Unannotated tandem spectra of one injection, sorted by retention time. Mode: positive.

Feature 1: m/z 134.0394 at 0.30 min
**Tall** 84.9598
**Medium** 56.9653 120.0237 111.0234 134.0392 115.9641 102.9703 74.9378 97.0077
**Short** 74.9312 92.8998 92.9483 125.9862

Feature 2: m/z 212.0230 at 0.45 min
**Tall** 189.0070 170.9964
**Medium** 207.0176 212.0230 188.9217 56.9652 113.9636 84.9598 193.9299 88.9527
**Short** 147.9447 128.9508 194.0126 162.0553 128.9632 72.9375 131.9742 69.0450

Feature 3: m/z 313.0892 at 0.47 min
**Tall** 313.0889
**Medium** 248.9008 84.9599 266.9114 192.9115
**Short** 220.9054 230.8893 260.1608 306.2838 266.0169 109.0653

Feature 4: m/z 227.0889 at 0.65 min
**Tall** 227.0890
**Medium** 203.9388 187.0282
**Short** 84.9598 72.9375 70.9582 113.9637 128.1071 94.9798 208.9431 90.9477 195.1157 80.9825 83.1028 86.0066

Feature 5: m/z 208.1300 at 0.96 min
**Tall** 84.9598
**Medium** 125.9862 143.9968 184.9691 102.9703
**Short** 208.1330 167.0132 149.0599

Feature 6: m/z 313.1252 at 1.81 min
**Tall** 313.1255 248.9000
**Medium** 174.9003 84.9598 192.9102 266.9123 290.8806
**Short** 280.2556 90.0410

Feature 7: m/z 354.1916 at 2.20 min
**Tall** 354.1920 190.1224
**Medium** 308.9001
**Short** 218.8691 310.2460

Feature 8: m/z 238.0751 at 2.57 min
**Tall** 215.0592
**Medium** 233.0699 197.0486 238.0752 59.0496 206.1176
**Short** 134.9037

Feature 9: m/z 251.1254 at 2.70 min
**Tall** 251.1244
**Medium** 234.1489 84.9599 228.9112 206.9817 186.9203 200.9192 210.9512
**Short** 207.9814

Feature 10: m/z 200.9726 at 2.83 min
**Tall** 155.9747 177.9565 128.9507 153.9583 146.9613 135.9452 158.9615 200.9720
**Medium** 55.9349 102.9482 88.9685 117.9602 107.9506 169.9776 178.9905 72.9375 137.9640 125.9622 159.9459 90.9479 113.9639 131.9744

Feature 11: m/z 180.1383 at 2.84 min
**Tall** 56.9653 97.9913
**Medium** 180.1380 116.0019
**Short** 139.0179 116.9722

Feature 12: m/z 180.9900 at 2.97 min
**Tall** 56.9653 97.9914
**Medium** 116.0020 116.9723
**Short** 111.9685 139.0179 140.0684 139.9879

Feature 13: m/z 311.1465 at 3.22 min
**Tall** 311.1461
**Medium** 292.1911 84.9597
**Short** 270.9194 288.9280 113.9639 144.0445 68.9081

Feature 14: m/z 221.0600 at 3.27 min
**Tall** 175.0278
**Medium** 198.0436 157.0176 193.0381 174.9855 198.0013 56.9653 98.9752 156.9695
**Short** 67.0545 109.1013 216.0545 188.0698

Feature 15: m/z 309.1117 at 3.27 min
**Tall** 245.0697 227.0586 263.0808
**Medium** 268.0857 69.0450
**Short** 286.9257 245.0453 291.2093 286.0966

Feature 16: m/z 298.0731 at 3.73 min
**Tall** 275.0575
**Medium** 298.0739 257.0468 201.0197 239.0368
**Short** 276.0607 125.0963

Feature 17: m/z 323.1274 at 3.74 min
**Tall** 259.0855 259.0619 277.0956 241.0748
**Medium** 282.1041 282.0750 241.0511 300.0653
**Short** 300.1121 290.1761 74.9312

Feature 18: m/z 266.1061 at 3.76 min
**Tall** 243.0902 261.1007
**Medium** 266.1066 225.0791

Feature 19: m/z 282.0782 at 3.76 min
**Tall** 259.0626
**Medium** 282.0790 241.0521
**Short** 81.0697 273.0782 241.0746 239.0341 149.0954

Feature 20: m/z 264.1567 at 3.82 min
**Tall** 232.1699 264.1605
**Medium** 84.9598 177.1271 240.9077 246.2231 143.9771
**Short** 80.0544 162.0995

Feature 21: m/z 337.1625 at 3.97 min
**Tall** 337.1632
**Medium** 232.9290
**Short** 318.2068 250.9398 320.2213

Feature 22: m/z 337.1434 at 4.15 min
**Tall** 273.1006 291.1112
**Medium** 255.0902 296.1166 314.1263
**Short** 274.1039 292.1142 237.0795 87.0440 199.0643

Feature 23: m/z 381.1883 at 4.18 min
**Tall** 381.1864 362.2331
**Medium** 69.0451 363.2329
**Short** 249.2481 102.9287 217.9979 95.1028 98.0136

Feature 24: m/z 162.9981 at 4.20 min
**Tall** 100.0243 139.9821 121.9578
**Medium** 82.0139 118.0349 123.0403 140.0297 116.9662 80.9453 80.9315
**Short** 84.9599 98.9555 141.0508 140.9723

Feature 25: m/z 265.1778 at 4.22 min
**Tall** 265.1770
**Short** 247.1657 81.0699 200.0153 97.0648 111.0804 233.2306 119.0859 71.0494 78.9141

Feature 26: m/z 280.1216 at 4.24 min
**Tall** 257.1058
**Medium** 280.1220 275.1160 239.0947
**Short** 258.1095 271.1217

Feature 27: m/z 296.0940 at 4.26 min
**Tall** 273.0783 232.9282 250.9391 84.9599 255.0671
**Medium** 296.0935 255.9439 214.9169 158.9277 204.9335 273.9550 186.9225 176.9383
**Short** 95.0859

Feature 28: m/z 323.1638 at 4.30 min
**Tall** 300.1479 282.1378
**Medium** 318.1591 323.1647 74.9311
**Short** 304.2235 69.0451

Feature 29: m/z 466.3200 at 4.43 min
**Tall** 466.3159 302.2477
**Short** 274.2522 54.0028

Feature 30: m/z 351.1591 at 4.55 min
**Tall** 287.1161 305.1265 269.1053
**Medium** 310.1323 328.1425
**Short** 251.0945 288.1212

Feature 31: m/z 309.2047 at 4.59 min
**Tall** 309.2029
**Medium** 291.1948
**Short** 80.9476 81.0700 233.7454 135.0797

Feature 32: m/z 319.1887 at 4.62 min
**Tall** 319.1885
**Medium** 232.8783 214.8680 250.8897
**Short** 255.1258 130.8365 215.8407 78.9587 140.0611 166.0321 118.1499

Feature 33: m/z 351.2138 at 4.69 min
**Tall** 287.0928 351.2140 269.0835
**Medium** 310.1098 311.0699 69.0452 328.0974
**Short** 288.0971 311.1122 69.0701

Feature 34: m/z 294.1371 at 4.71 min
**Tall** 271.1214
**Medium** 289.1319 294.1382 253.1103 276.2318
**Short** 95.0854 69.0453 81.0702 252.9749

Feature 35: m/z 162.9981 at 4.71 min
**Tall** 100.0243 121.9578 139.9821
**Medium** 82.0139 123.0403 118.0348 140.0296 80.9316 116.9661 80.9451 141.0508
**Short** 140.9724

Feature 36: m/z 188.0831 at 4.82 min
**Tall** 123.9644 88.0216 64.9551 146.9807
**Medium** 105.9814 123.9920 88.9527 124.0148 83.0858 56.9651 165.9822
**Short** 145.0699 75.0114

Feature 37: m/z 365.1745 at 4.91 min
**Tall** 301.1317 319.1429 283.1212
**Medium** 324.1480 342.1589 307.2711 126.0523 262.2137
**Short** 69.0451 240.2321 320.1469 253.1115 302.1365 265.1111

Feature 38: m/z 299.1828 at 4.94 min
**Tall** 299.1825
**Medium** 95.0854 263.2013 121.1013
**Short** 69.0452 83.0854 109.1021 226.9597 64.0172 131.0859 206.8955 81.0702 136.9654 57.9126

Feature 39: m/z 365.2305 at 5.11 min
**Tall** 365.2313 301.1089
**Medium** 283.0985 324.1255 342.1107
**Short** 325.1296 69.0452 206.9291 224.9375 285.1368 325.0847 195.2225 265.3039 311.9409 200.9993 221.0828 100.9340 147.9653 88.8830

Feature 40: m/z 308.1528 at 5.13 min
**Tall** 285.1371
**Medium** 308.1530 303.1475 267.1263 286.1414

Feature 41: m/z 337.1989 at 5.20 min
**Tall** 337.1973
**Medium** 232.9276 84.9598 250.9391 185.1640 319.2661 310.1136

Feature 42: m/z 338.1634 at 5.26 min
**Tall** 315.1466 333.1589 297.1363
**Medium** 232.9285 338.1643 250.9384 320.1519
**Short** 255.9432 279.1264 214.9158 81.0706 192.0582 75.9016 86.9619

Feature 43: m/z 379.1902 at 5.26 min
**Tall** 315.1475 333.1582 297.1367
**Medium** 338.1637 356.1745 279.1259 316.1513
**Short** 334.1605 267.1261 347.1751

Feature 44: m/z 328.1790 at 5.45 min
**Tall** 84.9599 287.1522 305.1634
**Medium** 328.1783 240.9102 222.8992 102.9703
**Short** 69.0702 269.1418

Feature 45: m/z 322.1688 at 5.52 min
**Tall** 299.1526 281.1417 322.1693
**Medium** 317.1637 300.1562

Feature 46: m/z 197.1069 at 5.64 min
**Tall** 113.9638 115.9641 114.9655 131.9743
**Medium** 74.9312 72.9374 154.9903 91.0543 132.9762 115.9572 133.9746 155.9923 156.9923
**Short** 73.9378 133.9671 74.9378 90.9478 56.9652 97.9913 95.0856 71.0494 151.9789

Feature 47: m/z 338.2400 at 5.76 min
**Tall** 338.2381 133.0648 297.1718
**Medium** 69.0451 232.9276 186.1494 84.9599 126.0320 152.9208

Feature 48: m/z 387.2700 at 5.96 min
**Tall** 387.2724
**Medium** 119.0852 325.6504 80.9480
**Short** 376.0115 261.1539 261.8883

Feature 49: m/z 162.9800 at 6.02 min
**Tall** 100.0243 121.9578
**Medium** 118.0349 123.0402 82.0139 80.9315 139.9820 139.9688 140.0298 141.0507
**Short** 140.9721 122.0710 80.9451 136.0868 114.0396

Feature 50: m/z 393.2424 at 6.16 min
**Tall** 329.1995 311.1886 352.2159 293.1779
**Medium** 347.2111 334.2047 330.2032
**Short** 312.1935

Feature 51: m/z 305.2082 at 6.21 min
**Tall** 305.2082
**Medium** 241.1113 84.9599 259.1217
**Short** 264.1267 258.8778 199.0646 240.8689 287.1996 223.1013 167.8848 121.1012

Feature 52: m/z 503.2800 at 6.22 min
**Tall** 467.2976
**Medium** 503.2736 468.2979 276.3235
**Short** 164.0512 76.9343 339.1996 94.9094

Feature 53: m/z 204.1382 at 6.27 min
**Tall** 113.9638 204.1385
**Medium** 131.9743 154.9904 121.9579
**Short** 72.9374

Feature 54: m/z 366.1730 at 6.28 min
**Tall** 325.1447 343.1581 366.1714
**Medium** 323.1312
**Short** 326.1491 305.2091 344.1613 325.1759 341.1424 321.1085 277.3180 90.9480 142.9799 95.0854 140.0508

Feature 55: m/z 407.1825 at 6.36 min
**Tall** 407.1827
**Medium** 325.1445 343.1567 366.1723
**Short** 384.1600 323.1295 326.1497 273.1093 205.8580 258.2758

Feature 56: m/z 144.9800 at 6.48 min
**Tall** 121.9662
**Medium** 62.9295 144.9822 103.9556
**Short** 122.0192

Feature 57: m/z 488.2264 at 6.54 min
**Tall** 419.1777 401.1677
**Medium** 442.1929 424.1854 437.1893
**Short** 288.7607 465.2088 420.1836 159.9407 195.0838 390.8802 107.8665 58.9125 52.9199

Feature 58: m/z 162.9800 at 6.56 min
**Tall** 105.0336 121.9579 100.0245
**Medium** 123.0403 82.0140 118.0348 80.9315 139.9687
**Short** 141.0509 139.9809 140.9726 140.0299 113.9636 122.0712

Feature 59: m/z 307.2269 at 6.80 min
**Tall** 275.2013 307.2242
**Medium** 95.0858 257.1899 131.0856 81.0702 121.1018 247.2062 220.9068 69.0702 107.0855 147.1169 109.1014 239.1799
**Short** 93.0697 163.1123 67.0547 135.1168 157.1009 286.7587 97.1010 97.0646

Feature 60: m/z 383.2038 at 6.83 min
**Tall** 383.2041
**Medium** 336.8969
**Short** 218.8688 81.0700 121.1004 206.2542 112.1483

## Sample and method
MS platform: Q Exactive
Study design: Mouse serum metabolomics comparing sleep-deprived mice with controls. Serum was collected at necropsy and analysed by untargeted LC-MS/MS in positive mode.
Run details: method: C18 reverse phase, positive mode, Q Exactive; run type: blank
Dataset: ONR Primary - plasma
